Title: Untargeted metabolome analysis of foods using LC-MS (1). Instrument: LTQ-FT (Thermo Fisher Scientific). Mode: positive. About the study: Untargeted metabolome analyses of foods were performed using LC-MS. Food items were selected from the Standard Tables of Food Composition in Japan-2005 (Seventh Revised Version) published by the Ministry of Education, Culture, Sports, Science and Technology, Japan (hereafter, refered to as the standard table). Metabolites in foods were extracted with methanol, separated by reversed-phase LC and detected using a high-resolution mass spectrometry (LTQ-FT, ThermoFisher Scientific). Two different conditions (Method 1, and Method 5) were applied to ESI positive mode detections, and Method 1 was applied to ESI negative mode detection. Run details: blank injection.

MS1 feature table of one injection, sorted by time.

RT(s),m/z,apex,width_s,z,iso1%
3861,920.686,2.6e3,63,-,-
3867,1381.006,3.2e3,12,-,-
3867,355.230,2.9e3,18,-,-
3867,341.250,2.7e3,32,-,-
3867,408.277,2.6e3,30,-,-
3867,1104.826,2.5e3,30,-,-
3867,266.232,2.4e3,12,-,-
3867,287.221,2.3e3,25,-,-
3869,394.593,3.6e3,21,-,-
3871,789.166,4.8e3,24,-,-
3871,364.269,2.8e3,53,-,-
3873,552.417,4.2e3,21,-,-
3873,424.938,3.1e3,27,-,-
3873,1104.811,2.5e3,25,-,-
3875,789.199,2.3e3,8,-,-
3877,343.266,3.3e3,37,-,-
3881,346.258,2.5e3,29,-,-
3883,198.185,2.9e3,35,-,-
3885,690.508,5.8e3,12,-,-
3887,552.410,3.2e3,10,-,-
3887,373.240,2.9e3,8,-,-
3887,359.261,2.8e3,92,-,-
3887,426.288,2.7e3,109,-,-
3887,422.256,2.4e3,21,-,-
3889,690.548,5.9e3,17,-,-
3889,789.196,4.0e3,12,-,-
3891,552.432,3.1e3,16,-,-
3891,325.210,2.3e3,14,-,-
3895,552.424,4.2e3,14,-,-
3895,343.266,3.1e3,8,-,-
3899,355.229,2.6e3,47,-,-
3899,422.256,2.3e3,18,-,-
3901,690.506,4.9e3,10,-,-
3901,357.245,3.9e3,81,-,-
3901,364.269,3.1e3,35,-,-
3901,341.250,2.9e3,49,-,-
3901,394.579,2.5e3,47,-,-
3903,322.186,2.4e3,14,-,-
3905,789.151,4.7e3,37,-,-
3905,343.266,3.5e3,15,1,25
3905,424.940,3.4e3,27,-,-
3908,408.277,3.0e3,54,-,-
3912,613.813,5.9e3,10,-,-
3912,552.433,4.1e3,6,-,-
3912,424.952,3.5e3,10,-,-
3914,789.179,4.6e3,12,-,-
3916,343.266,3.9e3,8,-,-
3918,460.359,2.7e3,66,-,-
3922,552.440,4.1e3,21,-,-
3922,424.960,3.6e3,19,-,-
3922,920.719,2.4e3,17,-,-
3924,373.240,2.5e3,37,-,-
3924,518.088,2.5e3,1224,-,-
3926,341.250,2.8e3,15,-,-
3928,346.258,3.0e3,50,-,-
3930,394.593,3.0e3,27,-,-
3930,355.229,2.7e3,17,-,-
3933,364.269,3.6e3,17,-,-
3933,424.947,2.8e3,26,-,-
3933,396.259,2.6e3,53,-,-
3933,387.219,2.3e3,17,-,-
3935,392.264,2.8e3,174,1,26
3935,198.185,2.6e3,71,-,-
3937,392.287,3.3e3,25,-,-
3937,422.256,2.3e3,38,-,-
3939,552.408,3.8e3,17,-,-
3939,311.221,2.7e3,72,-,-
3941,355.230,2.7e3,9,-,-
3941,364.269,2.7e3,9,-,-
3941,373.240,2.5e3,26,1,33
3943,460.351,2.7e3,63,-,-
3945,424.936,3.4e3,24,-,-
3945,394.584,2.9e3,15,-,-
3945,341.250,2.6e3,26,-,-
3945,394.298,2.3e3,57,-,-
3947,440.267,4.3e3,107,-,-
3947,249.206,3.7e3,87,-,-
3947,552.424,3.4e3,36,-,-
3947,1380.989,3.4e3,21,-,-
3947,322.186,3.0e3,38,-,-
3954,552.445,4.3e3,9,-,-
3954,424.958,3.6e3,8,-,-
3954,502.221,2.7e3,19,-,-
3954,325.201,2.3e3,17,-,-
3958,613.812,5.6e3,24,-,-
3958,789.179,4.3e3,13,-,-
3958,1381.021,3.5e3,13,-,-
3958,920.702,2.4e3,11,-,-
3960,392.287,3.4e3,24,-,-
3960,355.230,3.0e3,24,-,-
3960,325.210,2.3e3,45,-,-
3963,426.288,3.3e3,89,-,-
3965,789.157,4.9e3,29,-,-
3965,394.587,4.1e3,15,-,-
3965,424.938,4.0e3,25,-,-
3965,920.674,2.7e3,92,-,-
3965,460.348,2.6e3,34,-,-
3965,327.271,2.4e3,15,-,-
3965,1104.799,2.3e3,27,-,-
3965,502.197,2.3e3,34,-,-
